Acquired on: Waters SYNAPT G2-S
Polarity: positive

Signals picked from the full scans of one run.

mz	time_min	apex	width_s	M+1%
778.646	12.10	2.6e2	11	-
312.149	12.10	2.2e2	9	-
537.157	12.13	2.7e2	23	-
570.445	12.13	2.6e2	8	-
137.063	12.13	2.5e2	18	-
341.014	12.14	2.7e2	7	-
526.424	12.14	2.3e2	14	-
746.261	12.14	2.2e2	8	-
692.595	12.16	4.2e2	6	-
387.091	12.16	3.9e2	12	-
376.351	12.16	3.5e2	12	-
254.098	12.16	3.3e2	22	-
296.291	12.16	2.7e2	6	-
816.330	12.16	2.6e2	11	-
227.108	12.16	2.6e2	13	-
228.087	12.18	5.6e2	39	-
765.633	12.18	5.0e2	18	-
269.300	12.18	2.7e2	20	-
429.233	12.18	2.4e2	16	-
599.155	12.18	2.3e2	10	-
344.108	12.19	4.2e2	23	-
360.081	12.19	3.4e2	25	-
574.187	12.19	2.5e2	14	-
261.074	12.19	2.4e2	14	-
194.114	12.21	4.5e2	26	-
209.151	12.21	4.4e2	36	-
230.092	12.21	2.2e2	14	-
331.057	12.23	5.3e2	27	-
295.126	12.23	4.4e2	25	-
229.047	12.23	3.9e2	13	-
111.091	12.25	5.1e2	16	-
234.902	12.25	4.4e2	9	-
457.155	12.25	3.9e2	26	-
186.103	12.25	3.6e2	27	-
123.054	12.25	2.6e2	22	-
815.319	12.26	5.3e2	30	-
299.146	12.26	4.2e2	36	-
472.179	12.26	4.0e2	16	-
127.072	12.26	3.3e2	16	-
688.195	12.26	3.3e2	9	-
552.258	12.26	3.0e2	15	-
614.474	12.26	2.8e2	22	-
832.298	12.26	2.5e2	4	-
317.078	12.28	5.6e2	30	-
432.172	12.28	4.6e2	19	-
269.103	12.28	4.0e2	21	-
488.154	12.28	3.1e2	14	-
448.131	12.28	2.6e2	9	-
256.885	12.28	2.6e2	11	-
363.159	12.30	4.0e2	20	-
810.357	12.30	3.9e2	11	-
544.165	12.30	3.6e2	27	-
454.154	12.30	3.5e2	19	-
723.643	12.30	3.0e2	20	-
303.061	12.30	2.5e2	21	-
116.069	12.31	4.5e2	25	-
285.330	12.31	3.3e2	22	-
501.191	12.31	2.9e2	16	-
417.099	12.31	2.4e2	6	-
304.056	12.33	5.8e2	23	-
447.131	12.33	4.6e2	14	-
651.557	12.33	4.5e2	26	-
836.223	12.33	4.4e2	26	-
570.449	12.33	3.2e2	6	-
389.393	12.33	2.9e2	10	-
556.433	12.35	3.2e2	13	-
170.127	12.35	2.7e2	27	-
558.215	12.35	2.4e2	10	-
473.127	12.37	5.8e2	23	-
287.088	12.37	5.0e2	22	-
345.147	12.37	2.5e2	9	-
386.145	12.39	5.8e2	19	-
346.128	12.39	4.0e2	32	-
112.049	12.39	3.9e2	18	-
122.080	12.39	3.0e2	7	-
644.249	12.39	2.7e2	8	-
318.072	12.41	4.2e2	21	-
745.264	12.41	3.5e2	11	-
415.147	12.41	2.6e2	18	-
337.139	12.41	2.4e2	8	-
360.122	12.43	5.0e2	19	-
312.151	12.43	2.8e2	17	-
234.905	12.45	4.9e2	15	-
761.219	12.45	4.6e2	10	-
746.262	12.45	2.9e2	13	-
306.303	12.46	3.6e2	39	-
171.147	12.48	4.6e2	24	-
177.955	12.48	4.5e2	28	-
764.637	12.50	4.0e2	4	-
691.589	12.51	4.7e2	11	-
120.596	12.53	5.5e2	10	-
155.069	12.55	4.5e2	13	-
724.328	12.57	6.0e2	16	-
182.312	12.57	5.8e2	7	-
117.951	12.57	5.3e2	5	-
117.897	12.58	6.0e2	10	-
116.099	12.58	4.9e2	14	-
120.476	12.58	4.7e2	8	-
117.926	12.58	4.7e2	7	-
113.973	12.60	5.9e2	13	-
116.747	12.60	5.8e2	10	-
116.006	12.60	5.8e2	8	-
116.318	12.60	4.9e2	5	-
120.690	12.60	4.6e2	11	-
116.528	12.62	5.8e2	13	-
118.305	12.62	5.6e2	11	-
116.771	12.62	5.3e2	7	-
116.327	12.63	5.6e2	9	-
183.584	12.63	5.6e2	11	-
180.544	12.68	5.5e2	7	-
186.142	12.68	5.1e2	7	-
114.070	12.71	6.0e2	19	-
180.475	12.71	5.0e2	10	-
115.389	12.73	5.7e2	15	-
114.122	12.73	5.4e2	8	-
118.422	12.73	5.0e2	15	-
848.499	12.73	4.6e2	9	-
115.376	12.73	3.7e2	7	-
115.541	12.75	5.2e2	8	-
762.208	12.75	3.6e2	6	-
120.489	12.78	4.9e2	7	-
688.188	12.80	3.3e2	10	-
302.100	12.85	4.3e2	19	-
120.585	12.85	3.9e2	10	-
115.321	12.87	5.6e2	5	-
182.689	12.89	4.4e2	6	-
115.438	12.90	4.1e2	7	-
402.117	12.90	3.5e2	21	-
182.770	12.93	5.2e2	11	-
182.135	12.93	5.1e2	9	-
115.383	12.93	4.7e2	5	-
120.604	12.93	4.3e2	8	-
114.112	12.93	4.1e2	9	-
294.169	12.93	3.6e2	11	-
350.106	12.93	3.1e2	12	-
177.955	12.95	5.0e2	20	-
182.706	12.95	4.9e2	10	-
226.178	12.95	4.9e2	12	-
392.239	12.95	3.7e2	10	-
182.863	12.95	3.2e2	11	-
182.874	12.97	4.7e2	7	-
115.352	12.97	4.6e2	4	-
115.681	12.97	4.2e2	4	-
449.194	12.97	3.5e2	9	-
643.247	12.98	5.8e2	17	-
287.088	12.98	4.9e2	11	-
182.743	13.00	5.6e2	5	-
224.091	13.00	4.3e2	27	-
182.262	13.00	3.8e2	8	-
182.845	13.00	3.8e2	5	-
831.294	13.00	3.1e2	12	-
515.530	13.02	6.0e2	34	-
115.331	13.02	5.8e2	10	-
182.774	13.02	4.4e2	9	-
115.878	13.03	4.1e2	5	-
182.458	13.03	3.7e2	5	-
638.291	13.05	5.7e2	53	-
116.033	13.05	4.2e2	8	-
115.281	13.07	5.2e2	18	-
115.302	13.07	4.3e2	8	-
116.452	13.07	3.2e2	4	-
115.616	13.09	5.5e2	9	-
155.068	13.09	5.2e2	44	-
815.314	13.09	3.7e2	9	-
154.085	13.10	5.1e2	8	-
305.041	13.10	4.2e2	7	-
115.861	13.12	5.6e2	17	-
691.586	13.12	5.0e2	22	-
115.735	13.12	4.9e2	9	-
124.085	13.12	4.1e2	16	-
729.280	13.12	4.0e2	17	-
745.257	13.14	4.8e2	30	-
182.747	13.14	4.8e2	9	-
552.256	13.14	3.6e2	17	-
182.757	13.15	5.4e2	12	-
331.056	13.15	3.9e2	9	-
212.234	13.15	2.9e2	11	-
275.102	13.17	5.6e2	31	-
350.107	13.17	4.7e2	6	-
182.635	13.17	4.4e2	13	-
330.093	13.20	4.2e2	20	-
473.127	13.20	4.2e2	37	-
115.350	13.22	4.3e2	9	-
688.188	13.22	3.6e2	12	-
234.904	13.23	4.6e2	40	-
536.157	13.25	4.1e2	14	-
115.622	13.27	4.7e2	6	-
182.152	13.27	3.7e2	8	-
115.868	13.29	4.9e2	20	-
115.392	13.29	4.7e2	11	-
182.669	13.29	4.4e2	8	-
115.693	13.29	4.4e2	13	-
115.665	13.29	3.9e2	9	-
182.646	13.32	4.8e2	5	-
150.110	13.32	3.7e2	7	-
194.151	13.32	2.9e2	13	-
182.662	13.32	2.6e2	7	-
115.356	13.34	3.9e2	10	-
115.308	13.34	3.6e2	7	-
115.707	13.35	4.9e2	6	-
